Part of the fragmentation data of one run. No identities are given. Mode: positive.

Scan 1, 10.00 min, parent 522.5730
# vs [60-100%]
158.964; 162.941; 179.107; 182.888; 184.895; 216.923; 226.953; 243.211; 249.927; 252.868; 270.298; 283.119; 290.911; 306.258; 345.804; 481.371; 485.347; 486.269
# s [25-60%]
123.044; 147.114; 200.952; 253.881; 280.123; 312.038; 408.244; 437.239; 442.393; 475.394; 478.685; 481.266; 483.565; 520.349; 520.417; 520.585; 520.617

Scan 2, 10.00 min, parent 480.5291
# vs [60-100%]
124.921; 200.952; 216.935; 218.918; 242.281; 243.292; 256.297; 301.142; 315.164; 404.333; 419.328; 441.356
# s [25-60%]
223.090; 256.992; 270.308; 277.137; 320.867; 336.935; 370.335; 391.215; 413.253; 421.352; 439.343; 445.211; 474.692; 478.006

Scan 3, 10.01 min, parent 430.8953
# vs [60-100%]
158.964
# s [25-60%]
159.977; 226.949
# m [5-25%]
90.975; 140.971; 158.869; 159.069; 159.180; 160.968; 161.021; 169.045; 171.812; 215.036; 311.289; 317.096; 364.270; 393.283; 414.333; 429.264

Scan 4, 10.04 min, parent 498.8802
# vs [60-100%]
158.963; 226.951
# m [5-25%]
129.998; 159.972; 161.132; 162.940; 228.926; 243.148; 247.951; 255.167; 336.915; 365.132; 369.282; 455.383; 460.344; 495.545; 495.576; 496.307; 496.547; 497.314
# w [0-5%]
162.014; 227.949; 357.333; 496.822

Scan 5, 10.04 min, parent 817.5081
# vs [60-100%]
121.121; 184.183; 226.946; 275.236; 311.918; 343.346; 634.569; 757.533; 815.548
# s [25-60%]
134.998; 158.959; 231.221; 233.778; 247.253; 248.242; 342.333; 344.353; 368.876; 375.935; 404.926; 412.156; 419.375; 421.326; 437.346; 495.328; 519.497; 523.794; 562.333; 566.877; 635.537; 635.599; 665.935; 735.522; 742.891; 748.582; 813.588

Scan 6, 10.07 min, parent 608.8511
# vs [60-100%]
200.950; 336.929
# s [25-60%]
226.951; 265.964; 337.927; 362.932; 404.916
# m [5-25%]
150.116; 158.959; 184.079; 197.973; 202.946; 213.109; 242.932; 265.994; 268.931; 268.965; 276.938; 294.937; 338.944; 351.158; 379.204; 401.944; 405.910; 406.833; 430.923; 446.888; 471.381; 539.370; 540.396; 541.294; 582.896; 605.450; 605.529; 606.386; 606.486

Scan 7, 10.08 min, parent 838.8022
# vs [60-100%]
226.952; 362.927; 430.914
# s [25-60%]
200.949; 498.900; 566.893; 634.891; 836.615
# m [5-25%]
90.979; 158.957; 184.075; 228.071; 228.960; 251.973; 260.065; 265.955; 281.161; 294.936; 294.959; 296.885; 362.977; 363.933; 404.920; 431.910; 455.202; 499.902; 538.307; 557.890; 567.003; 569.428; 659.427; 667.541; 767.599; 835.565; 836.751; 838.801

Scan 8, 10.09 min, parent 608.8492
# vs [60-100%]
200.950
# s [25-60%]
158.960; 336.925
# m [5-25%]
132.965; 160.973; 173.122; 174.934; 179.080; 195.102; 201.956; 202.957; 226.953; 243.134; 265.968; 266.965; 268.937; 402.974; 405.162; 437.327; 453.315; 468.866; 474.047; 475.374; 476.381; 490.400; 497.210; 516.887; 518.854; 544.401; 553.297; 562.430; 571.433; 573.457; 605.054; 605.377; 606.313

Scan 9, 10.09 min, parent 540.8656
# vs [60-100%]
200.951
# m [5-25%]
129.992; 135.001; 148.092; 158.967; 193.095; 195.096; 197.976; 201.955; 203.184; 226.954; 231.088; 265.954; 268.959; 282.006; 292.884; 310.936; 336.925; 337.926; 343.119; 366.905; 405.334; 425.365; 466.533; 472.341; 473.362; 496.345; 536.006; 537.617; 538.303; 538.557; 538.603; 539.273

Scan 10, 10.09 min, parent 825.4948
# vs [60-100%]
226.951
# s [25-60%]
420.881; 757.547; 758.552; 822.593
# m [5-25%]
123.044; 158.967; 216.924; 227.950; 281.939; 291.234; 294.938; 325.289; 336.932; 337.312; 366.908; 401.941; 404.920; 417.903; 472.895; 476.342; 490.885; 494.556; 514.889; 608.877; 686.827; 725.451; 734.840; 758.282; 758.682; 765.500; 778.711; 808.825; 821.592; 823.482; 823.602

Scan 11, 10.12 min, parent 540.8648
# vs [60-100%]
200.952
# s [25-60%]
129.990; 226.948; 336.923
# m [5-25%]
132.988; 135.001; 140.082; 140.136; 158.967; 202.949; 234.970; 253.010; 265.971; 282.283; 338.094; 368.339; 381.268; 382.871; 404.128; 410.031; 412.707; 441.398; 470.322; 470.357; 480.550; 485.366; 501.323; 523.208; 538.627

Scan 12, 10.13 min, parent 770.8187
# vs [60-100%]
226.951
# s [25-60%]
362.926
# m [5-25%]
107.968; 158.963; 184.076; 193.160; 294.939; 295.946; 296.943; 321.131; 326.032; 363.056; 363.933; 366.911; 378.897; 396.903; 401.097; 430.914; 437.184; 569.891; 631.321; 635.870; 721.333
# w [0-5%]
228.957; 323.249; 351.239; 353.084; 364.928; 430.849; 485.944; 498.898; 651.466; 702.809; 709.574; 728.593; 767.729

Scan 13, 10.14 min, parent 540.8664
# vs [60-100%]
200.952
# m [5-25%]
129.985; 131.996; 135.001; 158.964; 161.208; 174.957; 201.960; 226.956; 243.935; 264.894; 265.954; 268.847; 282.289; 299.913; 300.299; 336.920; 337.815; 362.374; 362.934; 389.300; 415.290; 446.896; 470.356; 473.357; 499.421; 538.301; 538.595

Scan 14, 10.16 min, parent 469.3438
# vs [60-100%]
466.533; 467.539
# s [25-60%]
129.986
# m [5-25%]
125.975; 128.952; 130.987; 158.964; 198.990; 200.951; 242.290; 243.293; 265.974; 270.308; 293.179; 343.826; 401.193; 403.177; 447.313; 453.466; 465.823; 466.983; 467.271; 467.418
# w [0-5%]
266.165; 464.286

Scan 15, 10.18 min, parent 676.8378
# vs [60-100%]
404.913
# s [25-60%]
200.952; 226.953; 336.926; 472.902; 674.462
# m [5-25%]
134.996; 158.961; 219.967; 230.936; 235.131; 243.940; 266.970; 268.935; 270.965; 309.210; 334.953; 337.939; 362.928; 378.904; 391.300; 401.940; 405.928; 430.906; 503.391; 520.383; 540.891; 542.890; 575.461; 576.457; 577.871; 580.395; 597.988; 622.336; 643.887; 673.498

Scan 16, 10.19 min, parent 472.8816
# vs [60-100%]
200.951
# s [25-60%]
471.343
# m [5-25%]
132.987; 142.951; 172.985; 226.950; 238.903; 242.940; 243.937; 255.068; 265.957; 266.960; 268.941; 270.965; 273.843; 336.937; 360.043; 378.161; 380.906; 393.097; 402.301; 407.290; 408.890; 430.906; 465.538; 470.217; 470.320; 470.385
# w [0-5%]
470.860

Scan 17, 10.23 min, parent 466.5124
# vs [60-100%]
122.072; 242.282
# s [25-60%]
123.117; 129.987; 133.988; 135.928; 158.961; 197.970; 200.208; 213.113; 226.944; 265.141; 265.951; 276.125; 309.149; 325.182; 352.143; 379.255; 403.330; 407.240; 420.332; 446.334; 463.314

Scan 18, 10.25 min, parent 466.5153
# vs [60-100%]
129.987
# s [25-60%]
135.008; 137.060; 150.130; 151.134; 158.962; 171.007; 195.001; 196.971; 226.952; 242.274; 242.299; 243.037; 312.319; 464.247; 464.384; 464.534
# m [5-25%]
237.107; 270.317; 328.325; 407.327; 423.027; 464.110

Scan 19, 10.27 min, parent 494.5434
# vs [60-100%]
492.541
# s [25-60%]
158.963; 187.035; 187.088; 200.944; 226.948; 252.877; 348.328; 408.806; 434.276; 475.320; 491.386; 491.543
# m [5-25%]
162.941; 229.113; 233.186; 244.292; 288.049; 289.896; 301.214; 318.792; 362.029; 423.204; 453.377; 466.024; 468.231; 477.183; 488.171; 491.814

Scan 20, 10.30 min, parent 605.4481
# vs [60-100%]
200.952
# s [25-60%]
265.956; 336.926
# m [5-25%]
129.988; 148.121; 158.962; 184.982; 197.973; 221.133; 226.949; 243.942; 266.995; 281.158; 305.263; 313.264; 333.998; 337.269; 361.172; 375.274; 378.892; 387.074; 399.180; 404.927; 431.202; 436.995; 468.828; 469.332; 487.378; 544.319; 559.537; 563.380; 573.342; 602.361; 602.520; 603.406; 603.441

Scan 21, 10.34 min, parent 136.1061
# vs [60-100%]
121.089
# s [25-60%]
106.064; 120.081; 134.098
# m [5-25%]
94.065; 118.065; 119.072
# w [0-5%]
91.059; 93.058; 102.045; 103.052; 105.054; 107.073; 110.063; 117.054; 122.093; 122.905; 131.069; 132.074; 134.131

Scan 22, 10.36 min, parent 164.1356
# vs [60-100%]
134.096; 135.105
# s [25-60%]
148.112
# m [5-25%]
91.054; 94.067; 105.081; 106.068; 106.906; 107.074; 118.071; 120.080; 121.087; 131.072; 133.087; 136.108; 146.074; 146.096; 149.119; 150.128; 162.134; 164.138
# w [0-5%]
135.991; 138.092

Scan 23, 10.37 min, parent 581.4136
# vs [60-100%]
106.954; 120.989; 123.055; 135.004; 158.964; 161.125; 226.951; 242.926; 243.943; 313.274; 379.915; 548.799; 579.364; 579.416
# s [25-60%]
107.981; 123.084; 129.992; 200.951; 223.129; 239.958; 239.979; 293.139; 294.938; 307.943; 336.925; 342.180; 377.301; 398.898; 404.930; 447.365; 516.259; 524.855; 525.826; 543.408; 579.517; 579.689

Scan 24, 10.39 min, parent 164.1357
# vs [60-100%]
135.105
# s [25-60%]
120.081; 134.097; 148.112
# m [5-25%]
103.053; 104.050; 106.065; 108.083; 109.063; 114.064; 115.054; 117.072; 118.064; 132.083; 135.128; 135.970; 136.070; 136.108; 146.097; 149.120; 150.128; 151.044; 162.120; 162.140
# w [0-5%]
108.906; 120.150; 121.092; 127.911; 134.154; 134.974; 136.033; 144.082; 151.145; 159.096

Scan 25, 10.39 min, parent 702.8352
# vs [60-100%]
226.950
# m [5-25%]
158.965; 227.020; 227.953; 294.937; 362.927; 430.917; 531.575; 699.020; 699.572
# w [0-5%]
123.940; 200.948; 228.961; 231.819; 242.924; 293.136; 295.947; 315.144; 332.204; 365.337; 431.025; 433.893; 472.907; 473.437; 499.406; 502.895; 519.321; 566.924; 581.493; 633.456; 634.474; 636.350; 639.461; 647.919; 660.430; 700.594

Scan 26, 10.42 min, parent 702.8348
# vs [60-100%]
226.952
# s [25-60%]
294.938
# m [5-25%]
158.965; 173.084; 227.200; 227.959; 244.848; 265.964; 272.201; 296.941; 362.930; 420.905; 430.918; 496.449; 498.901; 586.419; 633.472; 635.533; 699.657
# w [0-5%]
200.953; 259.043; 362.850; 366.914; 378.261; 391.319; 404.927; 477.043; 501.879; 517.405; 519.957; 523.444; 566.901; 634.439; 635.362; 639.039; 686.491

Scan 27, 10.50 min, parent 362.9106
# vs [60-100%]
158.963
# s [25-60%]
226.946; 232.061
# m [5-25%]
90.976; 159.965; 181.123; 230.059; 231.061; 233.056; 240.050; 242.046; 296.114; 361.159; 361.209

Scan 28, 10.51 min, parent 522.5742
# vs [60-100%]
226.953; 335.119; 513.468; 520.589
# s [25-60%]
135.001; 158.968; 184.882; 184.990; 200.955; 218.916; 252.871; 296.334; 332.236; 355.291; 385.239; 414.854; 424.024; 465.536; 475.291; 478.294; 484.350; 487.363; 517.910; 519.270

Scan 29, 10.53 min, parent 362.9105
# vs [60-100%]
158.963; 226.951; 230.064
# s [25-60%]
90.975; 233.056; 292.219; 334.146; 361.242
# m [5-25%]
161.972; 259.179; 313.023; 319.828; 323.150; 360.184; 360.762

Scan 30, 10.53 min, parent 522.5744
# vs [60-100%]
172.110; 200.951; 234.934; 321.867; 322.131; 371.140; 520.358; 520.575
# s [25-60%]
158.964; 193.050; 226.955; 250.910; 270.320; 307.021; 320.861; 331.297; 336.920; 366.900; 379.208; 387.277; 412.170; 453.289; 459.415; 480.503; 515.300; 520.477
# m [5-25%]
423.258

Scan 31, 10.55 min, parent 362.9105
# vs [60-100%]
158.963
# s [25-60%]
90.977; 226.952
# m [5-25%]
91.008; 92.977; 122.092; 122.973; 159.115; 159.177; 217.093; 230.051; 232.056; 240.003; 242.042; 289.239; 360.077

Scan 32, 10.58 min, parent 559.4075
# vs [60-100%]
226.950
# s [25-60%]
160.971; 200.952; 216.918; 244.934; 276.935; 303.194; 336.935; 456.413; 465.462; 520.249
# m [5-25%]
169.095; 218.912; 219.057; 219.095; 261.942; 288.158; 317.196; 357.146; 362.916; 379.173; 416.992; 421.127; 445.358; 474.389; 491.391; 495.379; 501.457; 502.460; 520.290; 520.595; 552.286; 556.273; 556.433; 557.453

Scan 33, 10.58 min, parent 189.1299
# vs [60-100%]
134.097
# s [25-60%]
149.119
# m [5-25%]
106.902; 117.056; 131.076; 134.980; 136.102; 148.113; 150.118; 159.087; 160.110; 161.107; 173.099; 174.090; 174.127

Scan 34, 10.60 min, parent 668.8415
# vs [60-100%]
226.950
# s [25-60%]
200.951; 294.934; 362.926; 566.897
# m [5-25%]
136.108; 142.937; 158.962; 174.933; 180.079; 235.128; 263.131; 265.955; 327.063; 329.075; 331.114; 336.909; 348.714; 394.895; 398.855; 465.199; 472.901; 479.877; 498.890; 505.868; 533.460; 534.332; 567.874; 573.859; 583.819; 599.318; 599.362; 600.409; 601.336; 634.889; 665.606

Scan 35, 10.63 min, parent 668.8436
# vs [60-100%]
226.950
# s [25-60%]
243.935; 362.927; 375.162; 430.911; 431.908; 666.527
# m [5-25%]
109.047; 158.959; 322.078; 336.939; 343.267; 362.303; 375.887; 381.176; 383.039; 394.884; 404.893; 416.204; 494.564; 498.906; 532.150; 536.415; 557.066; 566.874; 566.907; 598.355; 599.490; 601.462; 602.461; 626.410; 629.023; 637.401; 665.472; 666.568; 666.732

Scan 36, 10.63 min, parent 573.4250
# vs [60-100%]
226.949; 571.432
# s [25-60%]
200.954; 201.086; 203.098; 205.082; 206.117; 209.071; 243.923; 251.091; 265.964; 304.221; 307.171; 307.210; 319.259; 321.257; 329.152; 371.150; 373.267; 403.201; 419.332; 430.317; 431.354; 447.338; 461.337; 463.387; 485.405; 487.361; 488.365; 503.321; 510.319; 515.331; 544.432; 557.456; 571.332; 571.498

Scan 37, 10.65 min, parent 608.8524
# vs [60-100%]
200.949
# m [5-25%]
129.981; 158.962; 173.069; 197.976; 202.951; 207.137; 226.947; 227.949; 237.141; 239.969; 242.922; 266.990; 268.093; 268.928; 270.971; 277.126; 281.176; 287.171; 294.926; 303.154; 311.928; 336.924; 336.974; 338.298; 345.118; 349.234; 362.920; 379.924; 384.991; 408.894; 430.918; 471.366; 565.367; 573.488; 575.854

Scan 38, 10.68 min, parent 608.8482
# vs [60-100%]
336.927
# s [25-60%]
200.951; 226.953; 404.921
# m [5-25%]
158.965; 227.955; 265.963; 268.958; 294.933; 336.982; 338.969; 340.190; 351.765; 381.113; 381.925; 406.921; 409.306; 430.907; 442.288; 443.260; 447.895; 469.938; 472.891; 475.420; 498.892; 521.134; 541.020; 541.325; 542.896; 578.921; 605.444; 605.462; 605.505; 606.380; 606.458; 606.497

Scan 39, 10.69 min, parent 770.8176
# vs [60-100%]
226.951
# s [25-60%]
362.925; 430.917
# m [5-25%]
150.127; 158.963; 184.071; 200.954; 227.172; 227.953; 250.151; 270.980; 276.274; 294.937; 314.300; 319.216; 336.913; 352.905; 363.927; 380.370; 401.162; 419.349; 434.667; 446.901; 459.245; 498.895; 566.885; 577.510; 632.448; 638.835; 649.478; 671.480; 672.522; 675.488; 710.540; 711.538; 738.424

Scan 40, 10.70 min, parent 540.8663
# vs [60-100%]
200.949
# s [25-60%]
226.950
# m [5-25%]
129.991; 132.986; 135.004; 138.125; 158.959; 184.898; 194.202; 197.973; 201.944; 243.942; 251.257; 252.868; 262.252; 264.260; 265.961; 266.978; 277.180; 281.267; 287.939; 297.101; 317.136; 336.928; 362.913; 377.343; 495.317; 502.496

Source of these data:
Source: Acropora yongei
Instrument: maXis
Method: C18 UPLC, positive ESI, maXis Q-TOF
Material: coral tissue extract
Extract: 70% methanol
Study: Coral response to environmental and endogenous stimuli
